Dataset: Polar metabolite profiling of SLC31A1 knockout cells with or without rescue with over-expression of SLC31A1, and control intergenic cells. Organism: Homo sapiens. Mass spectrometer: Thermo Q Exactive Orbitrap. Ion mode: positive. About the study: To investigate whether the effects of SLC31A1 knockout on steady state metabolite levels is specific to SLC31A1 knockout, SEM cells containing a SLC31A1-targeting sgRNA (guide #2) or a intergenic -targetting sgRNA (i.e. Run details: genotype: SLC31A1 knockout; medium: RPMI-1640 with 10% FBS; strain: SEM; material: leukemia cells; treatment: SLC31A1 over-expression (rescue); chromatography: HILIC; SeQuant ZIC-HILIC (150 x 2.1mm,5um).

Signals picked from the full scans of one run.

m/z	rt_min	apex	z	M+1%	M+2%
87.399	2.13	1.0e6	-	-	-
578.339	2.15	3.9e6	-	-	-
169.072	2.15	3.5e6	-	-	-
233.124	2.15	2.9e6	-	-	-
404.249	2.15	2.7e6	-	-	-
160.097	2.15	2.5e6	-	-	-
199.082	2.15	2.4e6	-	-	-
469.328	2.15	2.4e6	-	-	-
253.104	2.15	2.1e6	-	-	-
231.109	2.15	1.9e6	-	-	-
386.239	2.15	1.8e6	-	-	-
374.239	2.15	1.6e6	-	-	-
328.233	2.15	1.6e6	-	-	-
506.317	2.15	1.4e6	-	-	-
190.118	2.15	1.2e6	-	-	-
694.231	2.15	1.1e6	-	-	-
71.807	2.18	2.8e6	-	-	-
325.188	2.18	2.4e6	-	-	-
285.130	2.18	1.8e6	-	-	-
862.526	2.18	1.6e6	-	-	-
389.189	2.18	1.5e6	-	-	-
380.158	2.18	1.2e6	-	-	-
313.321	2.18	9.1e5	-	-	-
778.574	2.18	8.4e5	-	-	-
184.178	2.21	3.6e6	-	-	-
287.361	2.21	3.0e6	-	-	-
287.259	2.21	2.7e6	-	-	-
601.453	2.21	2.1e6	-	-	-
357.163	2.21	1.8e6	-	-	-
342.212	2.21	1.5e6	-	-	-
201.098	2.21	1.5e6	-	-	-
317.157	2.21	1.4e6	-	-	-
473.359	2.21	1.3e6	-	-	-
369.238	2.21	1.1e6	-	-	-
748.617	2.21	1.0e6	-	-	-
685.026	2.21	9.3e5	-	-	-
687.935	2.21	9.0e5	-	-	-
576.378	2.23	1.4e6	-	-	-
795.483	2.23	1.4e6	2	91	-
689.524	2.23	1.2e6	-	-	-
284.207	2.26	3.5e6	-	-	-
259.238	2.26	2.9e6	-	-	-
331.259	2.26	2.8e6	-	-	-
222.031	2.26	1.9e6	-	-	-
408.368	2.26	1.8e6	-	-	-
133.086	2.26	1.8e6	-	-	-
729.252	2.26	1.6e6	-	-	-
772.621	2.26	1.6e6	-	-	-
177.112	2.26	1.4e6	-	-	-
336.215	2.26	1.4e6	-	-	-
832.584	2.26	1.3e6	-	-	-
744.590	2.26	1.2e6	-	-	-
488.325	2.26	1.2e6	-	-	-
620.404	2.26	1.0e6	-	-	-
363.310	2.26	1.0e6	-	-	-
769.480	2.26	9.0e5	-	-	-
297.154	2.29	1.2e6	-	-	-
775.640	2.29	1.1e6	-	-	-
842.025	2.29	8.0e5	-	-	-
731.607	2.29	7.5e5	-	-	-
628.499	2.29	7.5e5	-	-	-
254.691	2.31	2.8e6	-	-	-
371.254	2.31	1.9e6	-	-	-
537.677	2.31	8.4e5	-	-	-
701.559	2.31	7.1e5	-	-	-
314.181	2.34	2.3e6	-	-	-
791.563	2.34	6.9e5	-	-	-
153.102	2.34	4.7e5	-	-	-
212.149	2.37	3.6e6	-	-	-
257.259	2.37	3.3e6	-	-	-
545.427	2.37	2.5e6	1	35	-
137.071	2.37	1.9e6	-	-	-
217.104	2.37	1.5e6	-	-	-
203.159	2.37	1.5e6	-	-	-
601.471	2.37	1.2e6	-	-	-
316.197	2.37	1.1e6	-	-	-
259.214	2.37	7.9e5	-	-	-
473.345	2.37	7.4e5	-	-	-
123.040	2.37	5.3e5	-	-	-
394.290	2.37	5.0e5	-	-	-
596.378	2.39	7.2e5	-	-	-
676.421	2.39	6.7e5	-	-	-
833.588	2.39	6.0e5	-	-	-
149.023	2.39	5.9e5	-	-	-
751.958	2.39	5.7e5	-	-	-
567.028	2.42	8.4e5	3	103	-
74.060	2.42	7.4e5	-	-	-
441.831	2.42	5.2e5	-	-	-
298.186	2.45	1.0e6	-	-	-
155.118	2.45	7.9e5	-	-	-
215.978	2.45	6.9e5	-	-	-
664.430	2.45	5.6e5	-	-	-
770.605	2.45	5.5e5	-	-	-
183.113	2.45	5.0e5	-	-	-
167.081	2.47	2.2e6	-	-	-
102.066	2.47	1.3e6	-	-	-
214.180	2.47	9.0e5	-	-	-
139.086	2.47	8.2e5	-	-	-
227.175	2.47	7.3e5	-	-	-
141.066	2.47	5.3e5	-	-	-
